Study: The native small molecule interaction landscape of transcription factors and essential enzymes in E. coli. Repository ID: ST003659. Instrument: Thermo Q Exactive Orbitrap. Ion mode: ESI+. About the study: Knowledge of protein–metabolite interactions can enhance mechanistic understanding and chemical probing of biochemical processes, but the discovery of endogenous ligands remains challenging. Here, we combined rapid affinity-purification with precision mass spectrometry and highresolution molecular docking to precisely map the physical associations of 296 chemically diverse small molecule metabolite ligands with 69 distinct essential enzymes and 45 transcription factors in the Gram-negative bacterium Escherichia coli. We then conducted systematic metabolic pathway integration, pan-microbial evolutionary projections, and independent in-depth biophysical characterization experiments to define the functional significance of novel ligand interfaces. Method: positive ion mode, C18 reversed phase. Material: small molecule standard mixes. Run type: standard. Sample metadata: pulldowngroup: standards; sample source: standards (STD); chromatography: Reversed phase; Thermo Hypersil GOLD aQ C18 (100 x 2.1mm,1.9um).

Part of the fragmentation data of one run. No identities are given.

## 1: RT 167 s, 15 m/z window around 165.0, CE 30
55.9351[27%]
61.0114[27%]
72.9378[50%]
84.9602[100%]
90.9481[62%]
104.9636[35%]
122.9739[38%]
130.9817[29%]
132.9585[58%]
150.9688[28%]
155.0303[27%]
157.0102[55%]
159.0128[34%]
163.0387[43%]

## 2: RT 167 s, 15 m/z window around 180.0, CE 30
56.9655[32%]
61.0114[39%]
72.9377[30%]
79.0217[49%]
90.9481[29%]
132.9588[38%]
134.9559[58%]
137.0596[41%]
150.9509[97%]
152.9665[56%]
159.0235[30%]
168.9615[55%]
173.0054[36%]
174.0912[100%]

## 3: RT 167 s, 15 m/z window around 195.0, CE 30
58.0659[3%]
72.9378[6%]
74.0970[3%]
89.0602[3%]
90.9482[4%]
95.0495[9%]
128.9633[3%]
135.0440[4%]
151.0753[100%]
152.0786[10%]
159.0233[4%]
173.0386[4%]
188.1068[4%]
194.1173[4%]

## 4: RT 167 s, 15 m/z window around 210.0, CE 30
55.9352[15%]
72.9378[37%]
81.0340[100%]
90.9481[29%]
95.0495[54%]
128.9633[29%]
135.0440[51%]
141.0004[17%]
146.9739[18%]
150.9510[18%]
159.0230[47%]
173.0386[22%]
187.0185[33%]
202.9634[18%]

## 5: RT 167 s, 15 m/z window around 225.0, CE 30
72.9378[21%]
81.0341[100%]
84.9602[38%]
90.9482[16%]
93.0703[21%]
95.0496[41%]
128.9634[18%]
135.0439[33%]
146.9737[14%]
165.0546[16%]
174.0912[22%]
200.0258[26%]
212.9840[25%]
224.1280[37%]

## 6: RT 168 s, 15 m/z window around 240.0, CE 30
72.9377[5%]
81.0341[100%]
84.9602[8%]
95.0495[6%]
144.0442[6%]
187.0179[9%]
194.9738[5%]
212.9842[10%]
217.9897[14%]
220.0060[11%]
221.9845[10%]
230.9947[6%]
233.9846[10%]
235.9640[6%]

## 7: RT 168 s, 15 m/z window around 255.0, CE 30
81.0340[19%]
135.0440[100%]
151.0753[26%]
153.0545[29%]
211.0050[70%]
211.9765[39%]
215.9714[23%]
225.9558[47%]
227.0002[41%]
229.0161[37%]
229.9869[90%]
230.9934[16%]
243.9662[19%]
254.9944[21%]

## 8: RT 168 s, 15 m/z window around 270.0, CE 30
51.9407[8%]
61.0113[5%]
81.0340[17%]
135.0441[6%]
144.0441[5%]
150.9510[8%]
151.0753[100%]
152.0787[11%]
218.8683[12%]
229.9861[5%]
243.0433[5%]
243.1124[6%]
257.0601[6%]
257.1282[23%]

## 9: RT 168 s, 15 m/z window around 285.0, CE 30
51.9408[5%]
56.9655[8%]
81.0341[5%]
135.0440[7%]
151.0752[100%]
152.0785[11%]
211.0050[6%]
218.8682[6%]
229.9864[6%]
232.9901[5%]
254.9944[8%]
264.9785[5%]
271.9795[6%]
283.2629[5%]

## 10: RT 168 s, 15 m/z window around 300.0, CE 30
107.0493[2%]
121.0649[3%]
151.0753[100%]
152.0786[11%]
194.9739[2%]
208.9890[2%]
253.0162[17%]
254.0191[2%]
263.9714[3%]
271.0105[2%]
281.9817[2%]
297.0053[15%]
298.0081[3%]
299.0712[2%]

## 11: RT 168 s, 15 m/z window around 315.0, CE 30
56.9655[17%]
77.0423[10%]
81.0341[14%]
84.9603[16%]
93.0370[11%]
151.0753[100%]
152.0789[10%]
172.0350[11%]
174.0912[26%]
186.9276[24%]
197.0116[13%]
215.0222[32%]
257.0331[15%]
262.0418[31%]

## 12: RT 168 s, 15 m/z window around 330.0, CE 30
56.9656[11%]
69.0454[16%]
81.0340[100%]
93.0371[8%]
95.0494[9%]
151.0752[36%]
182.0961[10%]
212.9845[11%]
215.0223[24%]
221.0385[10%]
281.0594[19%]
297.0052[9%]
303.0442[12%]
317.0102[20%]

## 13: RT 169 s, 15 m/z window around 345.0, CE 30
81.0341[100%]
93.0371[17%]
95.0495[19%]
135.0439[24%]
151.0754[24%]
225.9562[25%]
226.9998[30%]
229.9873[57%]
245.0109[20%]
316.0023[27%]
322.0620[17%]
329.3231[19%]
334.0130[33%]
337.0859[22%]

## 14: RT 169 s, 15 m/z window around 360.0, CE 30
81.0340[27%]
135.0439[31%]
151.0755[29%]
225.9568[13%]
229.9872[25%]
317.9825[19%]
331.9966[13%]
333.0050[35%]
335.9923[25%]
339.0191[23%]
347.0209[22%]
348.0288[100%]
349.0291[17%]
350.0295[16%]

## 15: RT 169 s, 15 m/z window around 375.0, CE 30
56.9655[31%]
81.0340[69%]
144.0442[46%]
151.0753[100%]
215.0221[60%]
226.9997[23%]
228.0206[36%]
229.9875[34%]
235.9564[24%]
253.9660[89%]
337.0864[22%]
349.0368[52%]
367.0481[25%]
375.0757[39%]

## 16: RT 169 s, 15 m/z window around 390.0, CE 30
81.0341[17%]
95.0496[5%]
121.0649[8%]
146.0599[12%]
149.0230[9%]
151.0752[100%]
152.0787[12%]
212.9846[5%]
214.0151[5%]
214.9846[6%]
257.0336[10%]
337.0854[13%]
358.0130[8%]
379.0956[11%]

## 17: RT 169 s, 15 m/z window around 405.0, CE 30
114.0916[15%]
132.1019[44%]
135.0439[16%]
151.0753[100%]
189.0542[24%]
229.9872[22%]
316.0021[23%]
330.0185[16%]
331.0255[27%]
346.0488[20%]
378.0889[25%]
390.0406[22%]
393.1120[22%]
405.0634[73%]

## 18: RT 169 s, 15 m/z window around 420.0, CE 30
57.0706[43%]
71.0862[92%]
72.9379[17%]
85.1017[56%]
121.0649[16%]
127.1480[20%]
145.0517[21%]
149.0233[98%]
151.0753[100%]
247.0266[24%]
272.9881[16%]
290.9984[29%]
378.0886[27%]
393.1137[24%]

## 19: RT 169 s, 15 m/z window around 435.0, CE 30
56.9655[7%]
105.0338[8%]
151.0753[100%]
152.0787[6%]
214.0141[6%]
229.9873[6%]
260.9645[8%]
286.9766[27%]
287.9799[5%]
288.9748[9%]
297.0061[10%]
387.8686[13%]
405.0631[10%]
433.8712[9%]

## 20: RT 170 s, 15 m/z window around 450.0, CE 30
81.0341[9%]
96.0810[21%]
113.1076[11%]
114.0916[44%]
149.0236[20%]
151.0754[100%]
152.0786[9%]
209.1648[24%]
322.2486[20%]
428.1327[20%]
435.3322[35%]
445.1602[16%]
447.0735[36%]
448.9648[11%]

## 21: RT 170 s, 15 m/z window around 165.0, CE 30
55.9351[36%]
72.9377[46%]
84.9602[100%]
90.9482[66%]
102.9706[29%]
104.9636[40%]
122.9740[41%]
123.9453[32%]
130.9816[31%]
132.9586[61%]
150.9688[28%]
157.0099[46%]
159.0125[31%]
163.0389[43%]

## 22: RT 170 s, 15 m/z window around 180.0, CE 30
55.9351[24%]
56.9655[41%]
61.0114[28%]
79.0218[37%]
132.9588[27%]
134.9561[48%]
137.0596[33%]
150.9509[78%]
152.9665[50%]
159.0233[42%]
159.0680[26%]
168.9614[45%]
173.0053[25%]
174.0912[100%]

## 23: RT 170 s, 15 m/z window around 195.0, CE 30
72.9377[10%]
81.0340[4%]
89.0602[4%]
90.9482[7%]
95.0495[15%]
128.9633[5%]
135.0438[4%]
151.0753[100%]
152.0787[11%]
159.0232[7%]
173.0388[7%]
188.1068[6%]
189.0054[6%]
194.1173[5%]

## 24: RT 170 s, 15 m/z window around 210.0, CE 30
72.9377[32%]
81.0340[100%]
90.9481[25%]
95.0495[50%]
128.9633[29%]
141.0003[14%]
146.9738[21%]
150.9510[13%]
159.0230[39%]
173.0388[21%]
184.0311[25%]
187.0182[35%]
200.0259[31%]
202.9634[14%]

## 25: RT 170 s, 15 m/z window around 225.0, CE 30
72.9378[23%]
81.0340[100%]
84.9603[23%]
93.0703[17%]
95.0496[39%]
128.9633[20%]
146.9739[16%]
184.0309[27%]
199.0548[21%]
200.0257[63%]
212.9836[23%]
214.0415[27%]
215.0487[16%]
224.1278[36%]

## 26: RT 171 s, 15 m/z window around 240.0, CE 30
81.0340[100%]
84.9602[14%]
95.0495[7%]
174.0912[17%]
184.0309[6%]
187.0181[10%]
199.0546[6%]
212.9842[7%]
214.0153[9%]
214.0417[6%]
217.9897[8%]
220.0060[6%]
226.8935[7%]
228.0205[11%]

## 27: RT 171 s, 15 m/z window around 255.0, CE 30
135.0440[19%]
153.0545[32%]
211.0050[78%]
211.9764[38%]
214.9634[15%]
215.9712[24%]
225.9558[54%]
227.0002[41%]
228.0211[17%]
228.9783[18%]
229.0162[44%]
229.9869[100%]
243.9661[18%]
254.9947[23%]

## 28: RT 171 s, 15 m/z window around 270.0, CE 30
51.9407[23%]
55.9352[12%]
57.0707[17%]
81.0340[36%]
150.9512[16%]
151.0752[100%]
218.8683[35%]
219.8748[16%]
228.0202[20%]
229.9861[14%]
236.8786[16%]
243.0439[14%]
257.0333[19%]
257.1278[32%]

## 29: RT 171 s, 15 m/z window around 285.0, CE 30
51.9408[10%]
126.0915[11%]
151.0753[100%]
152.0786[10%]
211.0048[19%]
215.0704[24%]
218.8683[21%]
225.9555[10%]
229.9869[21%]
254.9948[33%]
262.0083[10%]
271.9795[16%]
273.0070[12%]
283.2624[18%]

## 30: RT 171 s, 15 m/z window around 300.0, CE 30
121.0651[3%]
151.0753[100%]
152.0786[10%]
218.8681[4%]
226.8940[2%]
236.8788[2%]
253.0163[19%]
254.0190[3%]
254.8891[2%]
263.9704[3%]
281.9812[2%]
297.0052[17%]
298.0080[3%]
299.0696[2%]
